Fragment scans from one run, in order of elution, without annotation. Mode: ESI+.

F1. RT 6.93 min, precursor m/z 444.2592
{"mz": [56.948,71.074,81.045,86.008,121.118,123.160,139.123,149.103,185.059,202.094,203.138,216.131,221.004,230.049,239.123,240.070],
 "height": [8,10,3,5,5,5,14,3,27,3,100,5,3,4,6,3]}

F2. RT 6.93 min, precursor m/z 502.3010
{"mz": [81.002,95.084,101.963,103.047,123.134,145.055,162.091,164.050,184.121,201.013,203.140,246.091,257.124,258.163,361.996,362.331,401.351,402.238,402.812,442.417,472.232,484.260],
 "height": [10,9,54,15,37,16,23,9,19,32,9,96,14,100,12,11,11,59,11,9,10,16]}

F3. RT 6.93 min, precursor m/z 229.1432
{"mz": [54.932,56.959,69.012,70.041,73.081,81.015,83.056,88.060,90.971,92.998,100.012,107.967,108.998,114.063,115.076,142.066,150.986,160.988,201.131],
 "height": [8,4,13,4,3,5,6,6,11,7,100,7,3,9,5,4,4,4,4]}

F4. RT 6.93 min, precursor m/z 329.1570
{"mz": [80.900,83.051,99.040,104.998,123.084,134.945,137.016,143.051,148.934,162.873,175.048,181.118,183.024,193.032,197.091,203.022,216.039,239.981,242.940,255.152,268.944,270.935],
 "height": [49,10,73,9,24,95,16,9,9,16,11,12,20,7,20,100,9,10,8,38,8,24]}

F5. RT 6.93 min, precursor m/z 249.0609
{"mz": [56.974,62.988,80.960,83.079,106.136,106.971,117.972,118.927,129.078,133.053,137.154,149.079,160.076,161.020,173.059,175.103,189.097,191.066,193.080,202.968,205.121,220.940],
 "height": [35,14,26,22,36,19,44,16,10,20,18,10,13,76,12,12,25,100,56,22,11,25]}

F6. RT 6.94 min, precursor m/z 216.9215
{"mz": [54.962,81.000,83.051,89.075,90.935,101.039,111.042,129.016,154.992,173.055],
 "height": [9,100,11,3,28,7,27,5,33,17]}

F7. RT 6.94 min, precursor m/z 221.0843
{"mz": [72.960,74.967,80.961,83.017,89.114,91.097,93.048,94.963,104.994,107.029,109.041,120.998,123.098,135.032,139.054,149.038,163.000,164.945,167.074,176.977,205.065,208.950],
 "height": [20,8,4,4,4,19,9,5,5,4,4,5,4,4,4,100,5,4,4,11,14,5]}

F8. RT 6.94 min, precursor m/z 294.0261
{"mz": [56.951,58.019,81.019,82.944,85.988,90.934,101.093,102.021,103.042,123.132,124.077,143.046,145.145,156.937,164.028,171.029,175.985,202.139,203.029,225.900,226.268,243.737],
 "height": [20,15,54,14,14,14,27,71,18,59,27,19,33,18,80,28,34,100,57,61,18,19]}

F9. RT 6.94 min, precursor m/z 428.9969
{"mz": [73.004,80.901,91.018,98.923,104.964,158.934,173.010,175.033,191.024,208.900,225.060,226.951,232.954,234.943,240.937,243.000,249.016,292.850,302.863,308.965,358.945,370.965],
 "height": [19,17,29,57,66,19,31,15,16,15,25,15,15,23,100,20,26,58,30,20,71,16]}

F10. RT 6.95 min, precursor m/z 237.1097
{"mz": [57.017,58.912,71.039,80.989,91.012,95.052,105.010,107.080,109.009,120.952,123.006,125.134,133.028,135.080,149.048,161.023,177.044,179.089,191.102,194.969,219.057,220.030],
 "height": [27,36,19,28,100,48,30,22,20,25,28,19,19,31,27,27,29,24,40,28,27,42]}

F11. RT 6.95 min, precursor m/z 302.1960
{"mz": [62.053,80.880,91.050,98.985,102.052,103.126,123.057,124.113,162.997,166.942,174.966,177.029,188.968,191.054,197.006,203.086,206.916,234.731,235.066,243.128,245.053,285.141],
 "height": [11,22,27,21,100,51,31,38,10,28,26,25,12,13,10,20,18,20,17,13,39,13]}

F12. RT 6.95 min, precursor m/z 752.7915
{"mz": [91.032,158.966,216.916,218.979,226.962,286.845,298.911,344.932,352.938,354.822,362.722,380.970,412.766,413.127,420.814,423.105,434.860,451.200,452.828,548.842,558.858,576.819],
 "height": [22,21,55,70,100,10,17,44,26,28,10,11,39,12,13,21,15,11,13,14,13,12]}

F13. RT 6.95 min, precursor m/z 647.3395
{"mz": [80.986,90.918,102.077,123.109,159.016,161.945,166.132,184.088,202.082,216.078,217.094,218.850,226.752,241.026,248.966,386.267,393.006,433.291,446.173,455.354,459.261,547.264],
 "height": [8,7,4,20,6,3,5,5,7,100,5,3,5,3,5,8,5,51,3,3,8,4]}

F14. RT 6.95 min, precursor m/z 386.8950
{"mz": [80.961,82.949,90.980,123.111,135.015,143.095,148.953,181.128,182.990,191.073,193.042,202.992,227.009,246.039,251.005,255.160,266.974,268.963,270.886,328.931,344.997,346.865],
 "height": [47,15,11,18,100,19,12,9,16,35,16,11,12,11,27,14,14,11,27,19,10,12]}

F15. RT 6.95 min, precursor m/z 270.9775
{"mz": [80.936,83.002,87.994,90.963,102.010,104.967,117.037,123.080,134.990,142.021,145.036,197.092,202.135,202.981,220.941,242.890],
 "height": [9,6,4,4,4,35,6,5,100,5,6,3,5,10,4,5]}

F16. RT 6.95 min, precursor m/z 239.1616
{"mz": [56.943,62.988,69.016,73.015,81.012,83.044,91.009,91.995,95.094,97.124,105.044,111.107,120.992,123.056,130.042,133.118,138.923,145.006,150.989,162.967,165.106,221.108],
 "height": [14,8,7,21,7,12,79,9,11,8,19,20,7,19,6,9,6,6,6,13,17,100]}

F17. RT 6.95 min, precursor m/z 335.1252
{"mz": [80.927,82.950,90.947,97.031,98.980,100.993,122.995,134.917,144.062,149.955,160.039,162.046,163.970,182.195,186.997,200.097,201.972,202.922,207.949,210.036,220.076,246.025],
 "height": [24,8,11,22,8,14,25,7,10,8,14,22,11,23,11,100,13,8,10,70,10,8]}

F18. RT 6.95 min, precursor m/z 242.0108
{"mz": [56.947,80.940,86.017,87.981,90.975,100.925,102.107,110.050,114.109,123.119,126.081,128.038,157.878,158.904,159.967,164.079,168.026,176.014,214.143,215.942,224.037,234.086],
 "height": [8,7,69,9,6,30,6,7,18,12,61,7,100,6,46,9,59,38,8,80,9,8]}

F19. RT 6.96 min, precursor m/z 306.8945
{"mz": [82.948,90.977,98.980,102.077,121.066,135.024,143.064,164.005,165.994,170.926,186.956,189.013,191.055,206.949,213.163,228.998,239.053,246.864,248.983,256.810,264.748,289.073],
 "height": [6,100,5,9,9,5,7,6,7,43,8,7,26,5,5,5,11,5,46,6,7,9]}

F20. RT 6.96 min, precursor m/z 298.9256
{"mz": [55.046,57.002,67.003,80.890,83.020,90.972,104.946,123.111,145.029,162.929,164.080,170.960,172.900,184.972,213.067,222.990,230.958,240.007,240.978,248.898,280.994,283.019],
 "height": [5,9,5,48,16,24,100,11,5,42,6,7,7,6,8,6,14,7,32,6,19,8]}

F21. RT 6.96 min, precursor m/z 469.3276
{"mz": [80.976,86.050,102.046,112.094,123.117,168.106,184.101,202.075,234.133,286.288,288.861,302.080,329.229,342.963,369.189,401.160,423.170,439.239,451.142],
 "height": [4,7,100,4,18,29,19,5,3,7,4,8,12,12,33,4,4,4,6]}

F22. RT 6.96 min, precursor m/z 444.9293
{"mz": [80.961,91.039,105.021,134.920,148.964,158.937,167.001,172.993,191.028,222.905,225.075,226.913,240.949,249.027,250.907,258.805,308.984,324.893,330.842,340.974,342.993,358.950],
 "height": [10,46,30,23,20,28,15,26,14,7,11,20,54,7,10,9,21,13,15,18,12,100]}

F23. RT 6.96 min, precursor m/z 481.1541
{"mz": [80.936,82.881,90.912,134.907,140.850,148.974,150.923,158.964,208.871,216.880,218.968,226.937,230.858,248.984,276.858,286.973,298.919,300.980,314.915,344.849,354.903,413.029],
 "height": [50,45,54,16,13,10,12,48,35,88,100,59,27,10,29,18,20,15,14,25,9,21]}

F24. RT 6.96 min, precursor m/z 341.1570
{"mz": [54.936,72.999,80.920,82.872,90.981,98.982,104.997,122.963,146.953,160.966,164.971,183.025,193.112,204.966,209.073,220.944,222.960,242.921,244.819,272.975,282.992,325.007],
 "height": [14,86,26,10,100,90,11,14,12,10,10,15,9,29,25,9,13,11,10,30,14,30]}

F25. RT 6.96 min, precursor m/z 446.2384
{"mz": [73.002,74.045,91.012,99.029,102.004,123.124,148.947,149.980,167.030,168.076,202.188,203.113,204.231,225.237,242.159,246.083,325.981,340.814,341.995,346.180,359.106,360.021],
 "height": [24,7,27,64,24,15,17,9,18,8,21,13,6,6,8,25,11,8,13,8,37,100]}

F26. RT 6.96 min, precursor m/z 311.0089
{"mz": [64.885,73.017,80.955,83.015,91.087,105.057,106.991,123.046,135.015,140.985,162.979,175.051,181.034,184.826,191.115,221.045,225.068,226.967,230.986,239.144,242.910,253.153],
 "height": [8,11,15,6,34,8,10,9,30,6,8,77,7,10,8,81,47,11,19,100,38,10]}

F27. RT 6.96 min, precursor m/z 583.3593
{"mz": [84.077,86.075,102.061,123.158,158.971,166.167,168.122,202.129,216.033,242.104,298.174,311.017,325.698,345.252,369.173,375.840,416.262,476.358,485.260,515.171,524.239,552.894],
 "height": [7,6,10,38,5,8,23,15,100,7,24,5,6,6,68,6,5,6,6,6,9,6]}

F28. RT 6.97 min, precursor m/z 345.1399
{"mz": [80.968,82.987,90.934,102.132,122.984,135.043,137.052,140.928,158.905,169.052,189.020,197.100,203.058,203.953,208.948,216.920,218.970,222.076,224.901,227.051,271.154,287.043],
 "height": [86,65,61,20,18,10,12,23,13,8,10,11,12,42,15,8,17,100,10,9,8,18]}

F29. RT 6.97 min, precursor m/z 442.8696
{"mz": [80.889,82.986,90.958,102.101,123.123,135.009,148.996,158.914,170.966,191.006,202.085,216.088,221.115,239.080,249.067,266.851,285.085,298.960,306.934,324.938,335.672,342.781],
 "height": [32,23,72,26,22,13,15,44,46,58,17,17,57,100,75,19,23,30,47,18,16,25]}

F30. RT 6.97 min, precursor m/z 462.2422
{"mz": [73.049,84.070,91.024,123.119,149.031,166.090,167.057,216.176,225.094,247.056,247.927,298.191,341.032,342.923,358.966,362.055,429.117,445.163],
 "height": [15,15,10,9,10,14,12,4,5,3,3,69,19,4,100,3,31,3]}

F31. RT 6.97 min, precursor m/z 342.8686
{"mz": [80.888,90.970,102.060,123.037,143.028,144.995,148.966,158.917,162.922,202.167,206.771,216.257,216.892,274.914],
 "height": [100,44,5,12,11,5,10,12,5,12,3,4,11,4]}

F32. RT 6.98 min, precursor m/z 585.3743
{"mz": [80.923,102.052,123.047,128.035,166.110,170.165,184.137,202.058,216.166,228.010,246.067,284.148,285.139,301.904,302.240,371.135,385.297,402.224,449.238,467.473,478.278,485.400],
 "height": [8,82,19,11,5,6,71,65,12,7,6,100,12,7,18,9,74,28,16,31,8,40]}

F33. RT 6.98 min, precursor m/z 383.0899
{"mz": [80.887,82.890,123.167,134.926,140.957,188.994,203.099,206.953,216.137,241.939,246.954,256.866,259.878,268.951,314.706,322.817,324.929,342.860],
 "height": [10,4,3,18,4,5,100,4,4,18,9,5,4,3,4,6,4,7]}

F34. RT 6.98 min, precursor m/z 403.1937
{"mz": [80.888,91.018,98.944,100.019,123.045,137.009,140.979,149.003,171.104,197.066,216.894,221.080,222.094,224.999,226.038,238.973,239.953,254.977,266.942,271.060,296.089,300.009],
 "height": [62,41,100,47,79,45,53,40,36,54,40,50,73,70,67,45,44,49,68,35,79,40]}

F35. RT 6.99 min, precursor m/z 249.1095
{"mz": [54.930,56.920,57.954,79.061,81.027,84.080,86.007,95.025,98.970,101.088,102.088,115.068,119.054,123.103,133.987,145.019,158.994,162.004,189.949,202.079,216.235,232.046],
 "height": [19,14,46,14,64,85,10,11,95,21,64,32,14,43,21,86,43,16,10,100,19,29]}

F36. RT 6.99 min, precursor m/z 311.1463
{"mz": [56.973,72.998,81.010,82.961,90.998,107.022,123.003,135.010,140.922,162.939,175.021,184.953,190.881,221.160,225.012,227.017,230.883,231.229,239.054,242.913,253.046,293.152],
 "height": [6,17,7,5,28,13,11,17,6,6,72,7,5,66,38,6,9,5,100,22,11,6]}

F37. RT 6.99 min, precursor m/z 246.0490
{"mz": [54.960,62.022,69.039,73.026,83.099,84.106,84.995,99.068,101.042,102.059,106.103,115.075,119.944,123.048,145.029,146.076,161.959,163.997,189.082,202.141,204.043,218.114],
 "height": [15,24,23,24,9,50,23,54,55,100,17,47,22,19,32,24,29,26,32,9,25,15]}

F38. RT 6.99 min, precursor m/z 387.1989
{"mz": [80.924,90.994,102.105,123.025,134.988,143.044,149.020,182.969,191.021,193.059,195.069,221.099,223.065,225.039,227.064,241.090,245.998,250.982,255.052,270.944,318.970,329.044],
 "height": [54,17,27,36,100,43,23,39,51,23,17,18,16,23,35,16,32,44,57,17,17,31]}

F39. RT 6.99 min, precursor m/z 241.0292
{"mz": [54.953,56.962,69.032,81.031,82.967,87.992,90.956,95.091,97.096,99.089,99.971,104.999,111.121,120.978,123.073,142.061,159.071,172.835,181.005,197.101,199.077,222.997],
 "height": [9,7,4,7,9,7,22,5,5,3,14,100,5,4,4,9,3,3,4,7,3,17]}

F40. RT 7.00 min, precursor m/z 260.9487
{"mz": [62.953,81.012,120.010,134.984,140.926,148.981,155.083,160.024,173.099,176.943,186.994,201.076,203.003,215.019,242.835,243.180],
 "height": [3,90,8,100,4,5,5,5,3,4,3,3,9,3,4,4]}

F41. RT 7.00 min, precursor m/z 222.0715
{"mz": [72.997,74.042,80.980,91.014,91.975,166.036,202.126,204.095],
 "height": [19,11,4,26,12,4,4,100]}

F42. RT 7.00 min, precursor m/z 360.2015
{"mz": [61.991,73.003,80.951,84.096,99.003,100.032,102.118,104.940,123.046,128.130,141.988,146.121,159.002,160.052,162.985,163.982,176.127,184.208,216.060,219.124,219.988,260.124],
 "height": [8,6,12,8,17,5,100,5,32,4,5,6,44,5,11,7,25,5,49,5,7,29]}

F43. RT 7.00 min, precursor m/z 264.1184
{"mz": [57.987,81.094,85.016,86.930,123.075,144.049,162.007,202.052,203.977,206.159,218.057,220.011,221.026,222.027],
 "height": [10,6,3,3,9,8,3,6,45,8,3,6,5,100]}

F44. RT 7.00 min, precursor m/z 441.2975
{"mz": [58.042,74.058,80.943,99.056,102.008,123.083,140.160,179.083,184.139,201.997,203.123,254.892,271.155,305.045,315.146,341.288,351.753,352.187,362.839,373.199,382.949,441.302],
 "height": [2,3,7,23,15,5,7,2,8,4,2,2,2,2,3,8,2,9,2,2,2,100]}

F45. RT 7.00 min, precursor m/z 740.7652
{"mz": [80.897,91.031,158.872,206.856,216.913,226.944,264.773,275.013,285.043,332.921,342.858,350.945,352.837,372.925,384.786,400.790,408.908,410.744,411.125,422.872,468.881,500.820],
 "height": [9,12,17,11,100,51,8,10,10,14,29,14,20,7,6,16,9,23,18,7,6,6]}

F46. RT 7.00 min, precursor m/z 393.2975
{"mz": [80.998,84.051,99.045,102.073,115.041,123.155,143.125,159.054,163.997,184.085,193.153,199.842,200.203,202.114,210.017,215.213,216.134,246.190,253.000,257.877,284.055,287.118],
 "height": [41,36,18,100,19,89,62,44,18,29,27,22,20,68,22,20,71,19,33,24,19,23]}

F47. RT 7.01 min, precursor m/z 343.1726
{"mz": [73.017,80.997,84.092,86.035,90.969,102.088,105.010,123.140,142.981,145.077,148.993,158.934,162.993,180.989,202.041,206.957,216.078,216.915,220.083,226.976,243.080,254.950],
 "height": [5,100,4,8,41,8,7,24,17,9,10,10,9,5,27,7,6,13,11,5,5,5]}

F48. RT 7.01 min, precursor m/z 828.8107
{"mz": [80.940,90.964,134.929,217.015,226.939,284.883,295.011,352.901,353.324,363.126,370.927,386.911,420.876,430.856,461.123,472.763,488.719,498.851,510.899,534.979,556.567,556.950],
 "height": [7,11,14,53,100,16,10,44,8,9,6,7,41,12,11,8,13,9,7,7,7,7]}

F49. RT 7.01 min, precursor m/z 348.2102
{"mz": [57.011,80.920,82.897,83.973,105.040,123.165,144.945,147.129,149.075,175.046,184.238,185.159,190.999,212.999,228.992,231.048,270.994,280.762,288.765,289.189,291.098,331.201],
 "height": [10,9,14,6,9,7,21,25,7,6,73,100,6,16,19,11,8,6,6,6,6,6]}

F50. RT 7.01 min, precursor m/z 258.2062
{"mz": [57.026,57.944,81.088,84.041,84.984,86.048,101.025,101.995,112.994,118.095,123.026,145.013,158.107,169.041,200.101,201.953,212.157,213.879,216.009,230.028,240.067,258.204],
 "height": [13,54,9,13,7,6,39,19,6,20,35,11,51,5,14,7,4,8,5,8,19,100]}

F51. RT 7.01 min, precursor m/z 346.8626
{"mz": [80.957,82.989,90.870,102.077,103.085,105.026,108.069,123.110,124.135,142.971,158.917,206.080,210.946,218.896,220.948,224.040,246.115,247.010,278.843,286.796,288.848,289.239],
 "height": [100,46,53,40,16,11,15,12,9,26,18,7,20,9,17,31,10,10,21,7,14,8]}

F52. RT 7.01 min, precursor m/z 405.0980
{"mz": [64.944,80.868,82.932,90.948,105.020,135.013,140.941,142.959,158.882,165.006,200.946,208.852,210.993,216.966,218.894,220.992,225.052,230.957,268.814,278.922,288.993,336.954],
 "height": [44,100,51,61,79,54,25,24,22,26,71,22,22,41,27,46,23,39,32,32,28,21]}

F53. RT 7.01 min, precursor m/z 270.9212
{"mz": [80.979,82.966,88.032,90.968,105.030,116.974,123.064,130.080,135.017,142.022,144.977,164.966,203.073,212.911,220.953,242.790],
 "height": [8,5,6,5,39,7,4,4,100,7,5,3,10,5,4,4]}

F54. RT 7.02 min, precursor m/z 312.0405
{"mz": [73.023,81.056,90.981,107.949,122.973,163.983,176.032,190.028,220.830,221.170,222.033,225.138,226.052,238.923,239.964,264.116,269.025],
 "height": [4,4,12,9,4,4,100,4,5,9,16,3,9,5,17,19,3]}

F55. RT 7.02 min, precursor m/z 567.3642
{"mz": [80.981,84.094,123.137,159.138,166.055,202.116,216.140,227.080,245.072,271.186,284.180,285.096,324.159,353.233,387.225,431.260,484.857,485.200,485.542,499.259,511.328,549.610],
 "height": [11,33,23,7,21,28,10,9,6,7,41,9,7,15,7,8,7,100,90,11,15,8]}

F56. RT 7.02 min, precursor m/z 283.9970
{"mz": [80.966,88.047,90.987,99.063,123.070,142.060,143.076,144.168,148.996,158.850,159.888],
 "height": [100,6,32,5,3,5,4,6,13,5,4]}

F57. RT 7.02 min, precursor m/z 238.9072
{"mz": [56.949,64.964,73.021,89.070,90.969,95.115,104.958,107.053,109.127,111.032,123.096,133.087,136.906,138.927,151.028,163.059,164.902,167.081,170.911,179.182,197.039,221.053],
 "height": [10,11,22,41,62,10,14,6,8,13,21,8,6,5,5,7,11,8,6,7,8,100]}

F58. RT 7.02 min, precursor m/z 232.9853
{"mz": [59.001,80.984,82.953,95.044,96.984,104.983,107.092,111.069,121.094,123.156,133.084,135.119,152.811,159.027,163.101,173.057,175.127,177.040,187.173,191.151,205.000,215.109],
 "height": [20,16,21,14,80,100,13,14,12,14,13,13,49,38,12,21,32,19,21,19,16,57]}

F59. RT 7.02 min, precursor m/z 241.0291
{"mz": [57.020,57.956,81.021,83.004,86.029,88.027,99.106,100.122,101.041,105.030,106.009,114.064,123.041,126.035,157.973,158.967,159.952,163.937,168.020,175.911,214.017,216.123],
 "height": [9,6,5,4,75,5,8,9,27,7,4,25,15,59,100,5,44,9,47,58,20,87]}

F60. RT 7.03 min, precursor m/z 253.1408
{"mz": [56.991,80.987,83.066,90.976,95.121,99.018,109.124,116.968,123.084,127.018,135.046,141.007,148.963,151.166,164.977,179.135,184.981,195.059,197.099,213.081,221.101,234.937],
 "height": [68,71,28,35,39,90,38,40,55,29,100,61,28,26,27,27,57,30,61,47,40,27]}

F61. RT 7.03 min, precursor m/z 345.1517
{"mz": [80.994,82.880,91.009,102.029,104.955,123.076,135.021,140.962,159.005,188.997,197.062,203.051,203.906,208.902,217.022,218.868,222.077,224.947,227.006,245.147,271.036,276.943],
 "height": [76,62,55,19,7,17,8,21,12,11,16,9,35,13,10,11,100,8,14,7,9,8]}

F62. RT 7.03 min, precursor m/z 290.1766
{"mz": [57.029,58.033,80.989,83.957,90.936,98.914,102.133,105.014,123.088,143.051,145.039,148.143,149.106,161.993,163.917,167.030,168.100,202.070,221.896,227.054,245.116,272.199],
 "height": [14,17,51,18,20,13,55,12,57,31,34,17,17,16,19,12,100,80,10,10,11,9]}

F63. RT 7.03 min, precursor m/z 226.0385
{"mz": [54.954,56.897,62.885,68.932,78.983,81.099,95.126,97.113,105.031,117.032,147.035,165.037],
 "height": [53,3,3,4,7,22,3,3,100,9,5,4]}

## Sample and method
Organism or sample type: Homo sapiens
Instrument: Orbitrap Eclipse
Preparation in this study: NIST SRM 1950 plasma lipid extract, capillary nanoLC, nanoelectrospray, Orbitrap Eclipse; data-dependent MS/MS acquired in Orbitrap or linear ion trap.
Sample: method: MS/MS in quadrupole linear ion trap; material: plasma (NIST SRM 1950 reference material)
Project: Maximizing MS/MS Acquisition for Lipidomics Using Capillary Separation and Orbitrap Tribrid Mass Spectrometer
